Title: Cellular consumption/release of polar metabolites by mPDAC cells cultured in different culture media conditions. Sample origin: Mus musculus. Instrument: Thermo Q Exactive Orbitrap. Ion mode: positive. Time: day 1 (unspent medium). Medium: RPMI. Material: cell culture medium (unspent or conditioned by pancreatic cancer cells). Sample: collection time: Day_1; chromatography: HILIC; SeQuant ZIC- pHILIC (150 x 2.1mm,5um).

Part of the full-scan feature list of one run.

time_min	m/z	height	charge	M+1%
7.04	199.145	8.8e4	-	-
7.04	160.076	6.4e4	-	-
7.06	212.087	9.5e4	-	-
7.06	468.390	5.0e4	-	-
7.08	118.123	2.9e5	-	-
7.08	147.077	1.8e5	-	-
7.08	212.128	9.6e4	-	-
7.08	174.132	4.2e4	-	-
7.10	310.311	1.5e5	-	-
7.10	147.081	7.1e4	-	-
7.10	278.212	6.3e4	-	-
7.10	180.102	6.0e4	-	-
7.10	171.942	5.0e4	-	-
7.12	155.155	1.8e5	-	-
7.12	212.105	1.1e5	-	-
7.12	113.108	9.5e4	-	-
7.12	300.202	6.8e4	-	-
7.12	174.014	6.7e4	-	-
7.12	424.007	6.1e4	-	-
7.12	162.562	4.1e4	-	-
7.14	168.077	3.9e5	-	-
7.14	680.480	7.8e4	-	-
7.14	128.082	6.1e4	-	-
7.14	451.954	5.4e4	-	-
7.14	195.996	5.1e4	-	-
7.14	159.615	5.0e4	-	-
7.16	205.084	4.6e5	-	-
7.16	194.103	7.5e4	-	-
7.16	213.114	5.0e4	-	-
7.16	586.855	4.8e4	-	-
7.16	212.170	4.4e4	-	-
7.16	159.499	4.2e4	-	-
7.18	261.156	9.0e4	-	-
7.18	198.076	5.6e4	-	-
7.18	227.066	5.2e4	-	-
7.18	214.007	4.3e4	-	-
7.20	171.077	5.2e5	1	8
7.20	166.054	2.0e5	-	-
7.20	280.153	1.4e5	-	-
7.20	189.124	1.1e5	-	-
7.20	152.094	9.7e4	-	-
7.20	193.059	7.4e4	-	-
7.20	264.110	6.1e4	-	-
7.20	227.139	5.2e4	-	-
7.20	223.665	5.1e4	-	-
7.20	188.479	4.4e4	-	-
7.22	102.128	1.6e5	-	-
7.22	134.064	8.4e4	-	-
7.22	141.066	8.4e4	-	-
7.22	358.117	5.4e4	-	-
7.22	215.041	5.3e4	-	-
7.22	212.113	5.0e4	-	-
7.22	523.457	4.7e4	-	-
7.22	186.113	4.3e4	-	-
7.22	127.051	4.3e4	-	-
7.22	151.087	4.0e4	-	-
7.24	176.094	4.9e5	-	-
7.24	216.124	3.9e5	1	13
7.24	244.093	1.9e5	-	-
7.24	70.034	8.4e4	-	-
7.24	253.124	5.7e4	-	-
7.24	865.320	5.7e4	-	-
7.24	231.125	5.3e4	-	-
7.24	238.156	4.9e4	-	-
7.24	496.422	4.8e4	-	-
7.24	157.049	4.2e4	-	-
7.26	302.121	2.4e5	1	21
7.26	186.161	6.7e4	-	-
7.26	156.102	5.0e4	-	-
7.26	167.082	4.2e4	-	-
7.26	424.000	4.0e4	-	-
7.26	190.098	4.0e4	-	-
7.28	244.119	4.6e5	1	14
7.28	229.123	2.1e5	-	-
7.28	349.140	1.7e5	-	-
7.28	234.134	1.6e5	-	-
7.28	264.134	1.0e5	-	-
7.28	323.161	6.6e4	-	-
7.28	405.200	6.4e4	-	-
7.28	408.369	5.2e4	-	-
7.28	190.083	5.0e4	-	-
7.28	456.209	4.1e4	-	-
7.28	211.170	4.1e4	-	-
7.30	116.072	2.0e5	-	-
7.30	167.101	1.0e5	-	-
7.30	104.074	8.7e4	-	-
7.30	171.138	5.2e4	-	-
7.30	662.513	5.1e4	-	-
7.30	144.102	4.9e4	-	-
7.30	112.051	4.6e4	-	-
7.30	278.146	4.3e4	-	-
7.30	181.015	4.0e4	-	-
7.32	269.071	1.7e5	-	-
7.32	638.238	7.4e4	-	-
7.32	200.103	6.2e4	-	-
7.32	177.124	5.2e4	-	-
7.32	198.124	5.0e4	-	-
7.32	179.126	4.6e4	-	-
7.32	208.040	4.5e4	-	-
7.32	391.962	4.3e4	-	-
7.34	296.157	4.3e5	-	-
7.34	129.076	4.2e5	-	-
7.34	164.094	4.0e5	-	-
7.34	264.167	1.6e5	-	-
7.34	161.066	1.2e5	-	-
7.34	317.208	9.6e4	-	-
7.34	310.238	9.4e4	-	-
7.34	267.167	8.9e4	-	-
7.34	166.094	8.1e4	-	-
7.34	104.067	7.5e4	-	-
7.34	334.191	6.6e4	-	-
7.34	289.161	6.5e4	-	-
7.34	103.956	5.7e4	-	-
7.34	175.108	5.5e4	-	-
7.34	295.153	4.6e4	-	-
7.36	146.083	1.3e5	-	-
7.36	191.093	1.1e5	-	-
7.36	268.151	1.1e5	-	-
7.36	165.103	6.8e4	-	-
7.38	218.093	3.1e5	-	-
7.38	165.104	7.7e4	-	-
7.38	219.077	5.6e4	-	-
7.38	229.155	4.8e4	-	-
7.38	380.338	4.7e4	-	-
7.38	182.118	4.2e4	-	-
7.40	189.087	4.8e5	-	-
7.40	211.069	2.2e5	-	-
7.40	209.114	1.5e5	-	-
7.40	167.013	6.5e4	-	-
7.42	138.095	1.9e5	-	-
7.42	167.113	1.2e5	-	-
7.42	223.149	8.4e4	-	-
7.42	162.097	8.4e4	-	-
7.42	144.066	6.0e4	-	-
7.42	108.068	4.3e4	-	-
7.42	149.060	4.0e4	-	-
7.44	261.122	3.9e5	-	-
7.44	161.074	2.3e5	-	-
7.44	179.056	1.4e5	-	-
7.44	212.105	1.0e5	-	-
7.44	237.087	8.8e4	-	-
7.44	134.091	5.6e4	-	-
7.44	276.158	5.2e4	-	-
7.44	179.049	5.0e4	-	-
7.44	180.087	4.9e4	-	-
7.44	137.071	4.8e4	-	-
7.44	156.070	4.6e4	-	-
7.44	208.134	4.5e4	-	-
7.44	204.097	4.0e4	-	-
7.46	152.102	2.2e5	-	-
7.46	148.118	1.6e5	-	-
7.46	326.124	1.2e5	-	-
7.46	301.172	9.8e4	-	-
7.46	158.082	9.2e4	-	-
7.46	168.946	6.7e4	-	-
7.46	140.048	6.7e4	-	-
7.46	260.137	5.9e4	-	-
7.46	121.040	5.2e4	-	-
7.48	180.077	7.3e4	-	-
7.48	226.141	4.5e4	-	-
7.50	201.087	1.1e5	-	-
7.50	120.066	8.0e4	-	-
7.50	181.100	7.4e4	-	-
7.50	228.098	6.0e4	-	-
7.50	220.082	4.7e4	-	-
7.50	79.990	4.2e4	-	-
7.52	184.072	5.3e5	-	-
7.52	136.043	2.7e5	-	-
7.52	137.083	1.3e5	-	-
7.52	316.191	7.7e4	-	-
7.52	192.112	4.8e4	-	-
7.54	128.954	4.1e5	-	-
7.54	162.077	9.8e4	-	-
7.56	106.075	6.2e4	-	-
7.56	104.076	6.0e4	-	-
7.56	234.918	4.7e4	-	-
7.56	120.056	4.5e4	-	-
7.58	283.073	2.3e5	-	-
7.58	247.148	1.8e5	-	-
7.58	346.195	7.9e4	-	-
7.58	128.082	4.7e4	-	-
7.58	105.068	4.7e4	-	-
7.60	264.156	5.0e5	-	-
7.60	119.083	1.9e5	-	-
7.60	104.075	1.2e5	-	-
7.60	262.150	1.0e5	-	-
7.60	174.088	9.6e4	-	-
7.60	246.243	7.9e4	-	-
7.60	522.873	7.7e4	-	-
7.60	242.124	5.9e4	-	-
7.60	180.045	5.8e4	-	-
7.60	218.103	4.5e4	-	-
7.60	267.164	4.3e4	-	-
7.62	118.097	3.0e5	-	-
7.62	243.080	2.4e5	-	-
7.62	378.170	1.6e5	-	-
7.62	616.177	7.4e4	-	-
7.62	212.081	7.3e4	-	-
7.64	118.077	2.7e5	-	-
7.64	118.079	2.5e5	-	-
7.64	196.064	2.2e5	-	-
7.64	118.095	2.1e5	-	-
7.64	236.145	1.6e5	-	-
7.64	177.116	1.1e5	-	-
7.64	118.103	1.1e5	-	-
7.64	411.286	9.0e4	-	-
7.64	182.132	8.9e4	-	-
7.64	135.103	8.8e4	-	-
7.64	328.219	8.1e4	-	-
7.64	118.120	7.8e4	-	-
7.64	144.928	5.8e4	-	-
7.66	118.092	4.6e5	-	-
7.66	170.093	4.2e5	-	-
7.66	158.154	3.8e5	-	-
7.66	195.135	2.4e5	-	-
7.66	265.102	1.9e5	-	-
7.66	162.050	1.9e5	-	-
7.66	360.199	1.5e5	-	-
7.66	215.095	1.2e5	-	-
7.66	753.774	7.2e4	-	-
7.66	254.115	7.0e4	-	-
7.66	192.160	6.5e4	-	-
7.66	74.227	5.8e4	-	-
7.66	260.146	4.5e4	-	-
7.68	76.094	3.3e5	-	-
7.68	455.422	2.6e5	-	-
7.68	300.244	2.3e5	-	-
7.68	212.106	2.3e5	-	-
7.68	122.100	1.4e5	-	-
7.68	226.108	8.5e4	-	-
7.68	98.072	7.1e4	-	-
7.68	85.261	5.9e4	-	-
7.70	329.175	6.0e5	-	-
7.70	356.219	5.1e5	-	-
7.70	424.110	2.2e5	-	-
7.70	130.087	2.1e5	-	-
7.70	250.115	2.1e5	-	-
7.70	164.067	1.3e5	-	-
7.70	278.248	1.2e5	-	-
7.70	202.043	1.1e5	-	-
7.70	125.108	8.2e4	-	-
7.70	506.440	7.6e4	-	-
7.70	142.117	7.3e4	-	-
7.70	463.858	7.0e4	-	-
7.70	179.951	5.6e4	-	-
7.72	278.104	4.6e5	-	-
7.72	119.084	4.5e5	-	-
7.72	224.129	1.7e5	-	-
7.72	243.120	1.2e5	-	-
7.72	301.151	1.0e5	-	-
7.72	267.146	1.0e5	-	-
7.72	221.040	9.7e4	-	-
7.72	168.775	9.7e4	-	-
7.72	245.196	9.3e4	-	-
7.72	411.562	8.9e4	-	-
7.72	184.145	8.5e4	-	-
7.72	187.108	8.3e4	-	-
7.72	96.081	8.1e4	-	-
7.72	330.203	7.7e4	-	-
7.72	341.049	7.4e4	-	-
7.72	174.113	7.2e4	-	-
7.72	87.603	7.0e4	-	-
7.72	98.002	7.0e4	-	-
7.72	115.921	6.8e4	-	-
7.72	130.864	6.6e4	-	-
7.72	152.033	6.3e4	-	-
7.72	121.251	5.7e4	-	-
7.72	123.886	5.6e4	-	-
7.74	118.099	5.8e5	-	-
7.74	304.120	2.5e5	-	-
7.74	382.098	2.2e5	-	-
7.74	204.107	1.8e5	-	-
7.74	70.065	1.6e5	-	-
7.74	157.170	1.2e5	-	-
7.74	188.445	1.0e5	-	-
7.74	84.064	8.0e4	-	-
7.74	79.115	8.0e4	-	-
7.74	149.337	7.9e4	-	-
7.74	164.137	7.7e4	-	-
7.74	437.023	7.5e4	-	-
7.74	541.361	6.9e4	-	-
7.74	115.955	6.7e4	-	-
7.74	271.360	6.7e4	-	-
7.74	74.221	6.4e4	-	-
7.74	75.805	6.4e4	-	-
7.76	638.232	2.1e5	-	-
7.76	315.159	2.0e5	-	-
7.76	322.088	1.5e5	-	-
7.76	136.097	1.1e5	-	-
7.76	201.160	1.0e5	-	-
7.76	357.222	9.8e4	-	-
7.76	204.124	9.4e4	-	-
7.76	586.864	7.2e4	-	-
7.76	98.796	6.9e4	-	-
7.76	154.087	5.8e4	-	-
7.76	71.510	5.0e4	-	-
7.78	214.108	3.5e5	-	-
7.78	128.071	2.0e5	-	-
7.78	662.510	1.3e5	-	-
7.78	356.101	1.2e5	-	-
7.78	146.082	1.0e5	-	-
7.78	159.614	8.8e4	-	-
7.78	130.062	7.0e4	-	-
7.80	145.098	2.0e5	-	-
7.80	350.413	1.1e5	-	-
7.80	438.380	7.6e4	-	-
7.80	98.072	7.1e4	-	-
7.82	152.102	3.6e5	-	-
7.82	221.093	1.4e5	-	-
7.82	188.129	8.8e4	-	-
7.84	175.072	3.1e5	-	-
7.84	158.097	1.1e5	-	-
7.84	199.108	1.1e5	-	-
7.84	310.238	8.0e4	-	-
7.86	216.123	2.2e5	-	-
7.86	198.113	1.1e5	-	-
7.86	163.108	9.4e4	-	-
7.86	197.054	9.3e4	-	-
7.86	85.188	6.1e4	-	-
7.88	132.067	2.7e5	-	-
7.88	226.149	2.3e5	-	-
7.88	419.284	1.3e5	-	-
7.90	400.888	2.0e5	-	-
7.92	134.081	1.7e5	-	-
7.94	116.086	6.5e5	-	-
7.94	121.073	5.0e5	-	-
7.94	185.092	4.1e5	-	-
7.94	122.094	3.3e5	-	-
7.94	194.048	2.9e5	-	-
7.94	136.106	2.8e5	-	-
7.94	215.100	2.7e5	-	-
7.94	257.125	2.2e5	-	-
7.96	245.125	4.4e5	-	-
7.96	185.129	2.2e5	-	-
7.96	350.419	1.6e5	-	-
7.96	250.891	1.3e5	-	-
7.96	81.207	1.0e5	-	-
7.98	182.112	4.0e5	-	-
7.98	753.781	2.4e5	-	-
7.98	165.105	2.1e5	-	-
7.98	111.360	1.9e5	-	-
7.98	290.270	1.8e5	-	-
7.98	144.157	1.8e5	-	-
7.98	119.328	1.8e5	-	-
7.98	71.073	1.7e5	-	-
7.98	271.361	1.6e5	-	-
7.98	109.253	1.4e5	-	-
7.98	96.145	1.4e5	-	-
7.98	74.852	1.3e5	-	-
7.99	159.554	4.6e5	-	-
7.99	121.077	3.8e5	-	-
7.99	142.134	3.1e5	-	-
7.99	335.102	2.8e5	-	-
7.99	523.457	2.4e5	-	-
7.99	294.444	2.1e5	-	-
7.99	188.492	2.0e5	-	-
7.99	238.181	2.0e5	-	-
7.99	128.709	1.9e5	-	-
7.99	384.583	1.9e5	-	-
7.99	159.494	1.8e5	-	-
7.99	184.731	1.7e5	-	-
7.99	235.148	1.7e5	-	-
7.99	107.608	1.6e5	-	-
7.99	173.116	1.6e5	-	-
7.99	97.533	1.6e5	-	-
7.99	94.785	1.5e5	-	-
7.99	89.217	1.4e5	-	-
7.99	287.219	1.4e5	-	-
7.99	88.810	1.3e5	-	-
7.99	92.483	1.3e5	-	-
7.99	74.539	1.2e5	-	-
7.99	72.699	1.1e5	-	-
8.01	424.105	4.6e5	-	-
8.01	638.222	4.5e5	-	-
8.01	159.615	3.2e5	-	-
8.01	160.035	2.9e5	-	-
8.01	159.497	2.3e5	-	-
8.01	423.999	2.3e5	-	-
8.01	149.337	2.1e5	-	-
8.01	133.074	2.1e5	-	-
8.01	469.809	2.0e5	-	-
8.01	73.075	2.0e5	-	-
8.01	192.272	1.9e5	-	-
8.01	411.561	1.7e5	-	-
8.01	506.437	1.7e5	-	-
8.01	211.764	1.6e5	-	-
8.01	176.483	1.6e5	-	-
8.01	360.172	1.5e5	-	-
8.01	152.945	1.5e5	-	-
8.01	205.905	1.3e5	-	-
8.01	73.610	1.2e5	-	-
8.01	85.205	1.1e5	-	-
8.03	159.556	5.5e5	-	-
8.03	212.140	5.4e5	-	-
8.03	247.141	5.0e5	-	-
8.03	354.203	4.2e5	-	-
8.03	586.856	2.7e5	-	-
8.03	865.331	2.4e5	-	-
8.03	453.406	2.3e5	-	-
8.03	256.782	2.1e5	-	-
